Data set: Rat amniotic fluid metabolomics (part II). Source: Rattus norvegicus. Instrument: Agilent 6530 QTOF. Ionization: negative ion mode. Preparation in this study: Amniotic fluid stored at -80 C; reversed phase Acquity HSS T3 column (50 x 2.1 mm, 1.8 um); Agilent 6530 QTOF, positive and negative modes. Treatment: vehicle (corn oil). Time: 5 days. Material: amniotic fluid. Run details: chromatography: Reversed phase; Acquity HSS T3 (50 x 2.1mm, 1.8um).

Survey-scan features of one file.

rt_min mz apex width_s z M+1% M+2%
21.92 368.890 9.6e2 14 - - -
21.92 328.895 9.5e2 19 - - -
21.92 155.002 1.2e3 35 - - -
21.92 249.148 9.4e2 4 - - -
21.93 235.858 1.3e3 151 - - -
21.94 632.319 2.3e3 4 - - -
21.94 431.316 1.6e3 3 - - -
21.94 269.839 1.3e3 38 - - -
21.95 554.300 4.4e3 4 1 27 31
21.95 280.623 1.1e3 22 - - -
21.95 164.837 9.7e2 57 - - -
21.96 554.306 2.7e3 5 1 44 50
21.96 255.821 8.9e2 7 - - -
21.96 694.292 8.8e2 3 - - -
21.97 205.840 2.8e3 20 - - -
21.97 233.862 2.0e3 131 - - -
21.97 646.286 1.5e3 3 - - -
21.97 190.928 1.5e3 23 - - -
21.97 215.870 1.5e3 8 - - -
21.97 583.324 1.1e3 2 - - -
21.97 246.886 1.1e3 17 - - -
21.97 416.335 1.1e3 2 - - -
21.97 656.316 4.0e3 4 1 35 -
21.97 476.277 3.5e3 3 - - -
21.97 207.836 2.5e3 19 - - -
21.97 369.244 1.9e3 4 - - -
21.97 718.287 1.6e3 4 1 43 -
21.97 724.301 1.4e3 3 - - -
21.97 516.286 1.4e3 4 - - -
21.97 660.259 1.4e3 4 1 62 -
21.97 271.835 1.3e3 19 - - -
21.97 299.152 1.1e3 8 - - -
21.97 502.146 1.0e3 4 1 46 -
21.97 281.866 1.0e3 16 - - -
21.98 602.299 1.0e3 3 - - -
21.98 255.824 8.9e2 9 - - -
21.99 568.264 2.6e3 3 - - -
21.99 558.234 9.7e2 4 - - -
22.00 592.263 1.9e3 4 - - -
22.00 121.905 1.7e3 57 - - -
22.00 624.205 1.2e3 3 - - -
22.00 600.205 1.0e3 2 - - -
22.00 630.231 9.5e2 3 - - -
22.00 343.227 8.9e2 3 - - -
22.01 99.925 1.1e3 5 - - -
22.01 209.835 1.0e3 19 - - -
22.01 654.237 9.9e2 4 - - -
22.02 380.266 1.5e3 16 - - -
22.03 265.154 1.0e3 9 - - -
22.04 117.929 3.3e3 97 - - -
22.04 365.230 1.6e3 5 - - -
22.05 269.212 2.9e3 4 - - -
22.06 279.866 1.4e3 24 - - -
22.07 213.186 9.5e2 4 - - -
22.07 694.289 2.7e3 3 1 34 -
22.07 622.291 2.2e3 4 1 37 -
22.07 700.302 2.1e3 3 - - -
22.07 386.197 1.4e3 3 - - -
22.07 762.275 1.3e3 4 - - -
22.07 492.113 9.1e2 13 - - -
22.08 646.289 3.6e3 4 1 30 42
22.08 636.260 3.4e3 4 - - -
22.08 650.276 2.6e3 3 1 45 -
22.08 708.260 1.5e3 4 1 48 53
22.08 818.590 1.4e3 4 1 64 -
22.08 504.312 1.3e3 4 - - -
22.08 725.318 1.3e3 3 - - -
22.08 170.870 1.3e3 46 - - -
22.08 215.034 1.0e3 5 - - -
22.08 681.326 1.0e3 4 - - -
22.08 792.287 9.7e2 5 - - -
22.08 688.254 9.6e2 2 - - -
22.08 225.187 9.0e2 3 - - -
22.09 602.301 4.3e3 4 1 33 35
22.09 335.234 3.7e3 7 1 22 33
22.09 724.305 3.6e3 4 - - -
22.09 842.591 3.3e3 4 1 50 -
22.09 387.217 3.2e3 2 1 23 -
22.09 786.274 2.4e3 4 1 41 -
22.09 528.309 2.0e3 3 1 44 -
22.09 680.314 1.8e3 3 - - -
22.09 854.261 1.5e3 3 1 40 -
22.09 243.890 1.2e3 14 - - -
22.09 684.261 1.1e3 4 1 58 -
22.09 736.253 9.7e2 4 - - -
22.09 231.931 9.0e2 10 - - -
22.10 728.240 1.4e3 4 1 42 -
22.10 382.183 1.3e3 4 - - -
22.10 742.277 1.1e3 5 - - -
22.10 544.268 9.4e2 3 - - -
22.10 357.219 9.1e2 3 - - -
22.10 215.031 9.0e2 11 - - -
22.11 592.266 4.5e3 3 1 37 -
22.11 600.203 2.6e3 3 1 43 -
22.11 624.208 2.2e3 4 - - -
22.11 382.261 1.5e3 4 - - -
22.11 582.236 1.5e3 3 - - -
22.11 637.260 1.1e3 5 - - -
22.11 295.228 1.0e3 3 - - -
22.12 273.187 1.9e3 3 - - -
